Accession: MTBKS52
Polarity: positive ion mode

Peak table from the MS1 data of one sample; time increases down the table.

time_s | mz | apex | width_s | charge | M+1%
844 | 156.994 | 1.5e1 | 4 | - | -
844 | 245.218 | 5.7e1 | 5 | 1 | 23
844 | 186.975 | 2.9e1 | 5 | - | -
844 | 284.900 | 2.2e1 | 4 | - | -
844 | 101.077 | 2.2e1 | 7 | - | -
845 | 143.959 | 4.4e1 | 6 | - | -
845 | 264.234 | 3.9e1 | 3 | - | -
845 | 411.178 | 2.9e1 | 5 | - | -
845 | 115.968 | 2.5e1 | 19 | - | -
845 | 559.095 | 2.0e1 | 4 | - | -
845 | 142.993 | 1.9e1 | 6 | - | -
845 | 165.989 | 1.6e1 | 4 | - | -
846 | 165.985 | 1.5e1 | 7 | - | -
846 | 377.251 | 1.4e1 | 6 | - | -
846 | 113.018 | 3.3e1 | 29 | - | -
846 | 839.424 | 2.7e1 | 10 | - | -
848 | 123.119 | 1.9e1 | 2 | - | -
848 | 453.368 | 1.7e1 | 5 | - | -
848 | 480.422 | 1.5e1 | 4 | - | -
848 | 243.878 | 4.2e1 | 13 | - | -
848 | 610.319 | 3.8e1 | 4 | - | -
849 | 243.202 | 3.4e1 | 5 | - | -
849 | 332.127 | 3.2e1 | 6 | - | -
849 | 223.983 | 2.7e1 | 3 | - | -
849 | 109.103 | 2.7e1 | 4 | - | -
849 | 617.375 | 2.7e1 | 6 | - | -
849 | 101.074 | 2.6e1 | 12 | - | -
849 | 262.219 | 1.8e1 | 4 | - | -
849 | 100.016 | 1.5e1 | 7 | - | -
849 | 333.134 | 7.4e1 | 4 | - | -
849 | 339.135 | 2.5e1 | 6 | - | -
850 | 616.357 | 4.0e1 | 5 | - | -
850 | 617.365 | 3.7e1 | 4 | - | -
850 | 417.222 | 2.3e1 | 3 | - | -
850 | 571.430 | 1.6e1 | 5 | - | -
850 | 313.899 | 1.6e1 | 4 | - | -
851 | 184.987 | 5.2e1 | 5 | - | -
851 | 1046.522 | 1.6e1 | 4 | - | -
852 | 714.415 | 1.7e1 | 5 | - | -
852 | 571.442 | 1.6e1 | 4 | - | -
852 | 636.579 | 1.4e1 | 6 | - | -
853 | 813.331 | 7.5e1 | 8 | - | -
853 | 757.468 | 2.6e1 | 5 | - | -
853 | 730.432 | 2.5e1 | 3 | - | -
853 | 693.401 | 7.6e1 | 5 | 1 | 33
853 | 815.318 | 4.9e1 | 10 | - | -
853 | 667.336 | 3.4e1 | 4 | - | -
853 | 425.264 | 2.7e1 | 5 | - | -
854 | 273.072 | 3.6e1 | 5 | - | -
854 | 141.000 | 3.5e1 | 4 | - | -
854 | 749.353 | 2.7e1 | 5 | - | -
854 | 141.958 | 2.1e1 | 4 | - | -
854 | 701.333 | 1.4e1 | 4 | - | -
855 | 729.443 | 5.9e1 | 8 | - | -
855 | 814.325 | 3.7e1 | 5 | - | -
855 | 381.224 | 1.8e1 | 3 | - | -
855 | 452.388 | 1.4e1 | 3 | - | -
856 | 571.411 | 1.4e1 | 7 | - | -
856 | 335.237 | 5.2e1 | 3 | - | -
856 | 385.670 | 3.4e1 | 8 | - | -
856 | 101.077 | 2.4e1 | 7 | - | -
857 | 352.303 | 5.1e1 | 5 | - | -
857 | 245.877 | 1.7e1 | 4 | - | -
857 | 433.220 | 5.4e1 | 7 | - | -
857 | 271.181 | 5.3e1 | 5 | - | -
857 | 365.230 | 3.1e1 | 5 | - | -
857 | 167.106 | 2.7e1 | 6 | - | -
858 | 186.977 | 3.8e1 | 9 | - | -
858 | 383.235 | 6.2e1 | 5 | - | -
858 | 597.351 | 5.0e1 | 5 | - | -
858 | 565.363 | 4.7e1 | 3 | - | -
858 | 655.355 | 3.8e1 | 4 | - | -
858 | 291.186 | 2.4e1 | 4 | - | -
859 | 573.353 | 7.7e1 | 4 | - | -
859 | 632.367 | 2.1e1 | 4 | - | -
859 | 606.558 | 1.8e1 | 5 | - | -
859 | 656.370 | 1.3e1 | 4 | - | -
859 | 552.505 | 2.1e1 | 4 | - | -
859 | 241.877 | 1.8e1 | 7 | - | -
859 | 100.019 | 1.5e1 | 3 | - | -
860 | 141.981 | 4.6e1 | 4 | - | -
860 | 615.178 | 1.5e1 | 4 | - | -
860 | 101.075 | 2.1e1 | 4 | - | -
860 | 331.271 | 1.6e1 | 5 | - | -
860 | 492.420 | 1.6e1 | 7 | - | -
861 | 143.962 | 6.3e1 | 11 | - | -
861 | 243.876 | 4.4e1 | 6 | - | -
861 | 182.959 | 3.8e1 | 5 | - | -
862 | 578.525 | 1.5e1 | 3 | - | -
862 | 101.071 | 2.2e1 | 5 | - | -
862 | 592.531 | 1.6e1 | 7 | - | -
863 | 184.983 | 6.8e1 | 11 | - | -
863 | 571.442 | 1.9e1 | 5 | - | -
865 | 540.154 | 1.8e1 | 3 | - | -
866 | 140.994 | 4.2e1 | 12 | - | -
866 | 182.960 | 3.4e1 | 8 | - | -
866 | 140.998 | 4.2e1 | 4 | - | -
866 | 566.525 | 1.4e1 | 3 | - | -
866 | 582.562 | 1.3e1 | 7 | - | -
867 | 617.379 | 2.6e1 | 5 | - | -
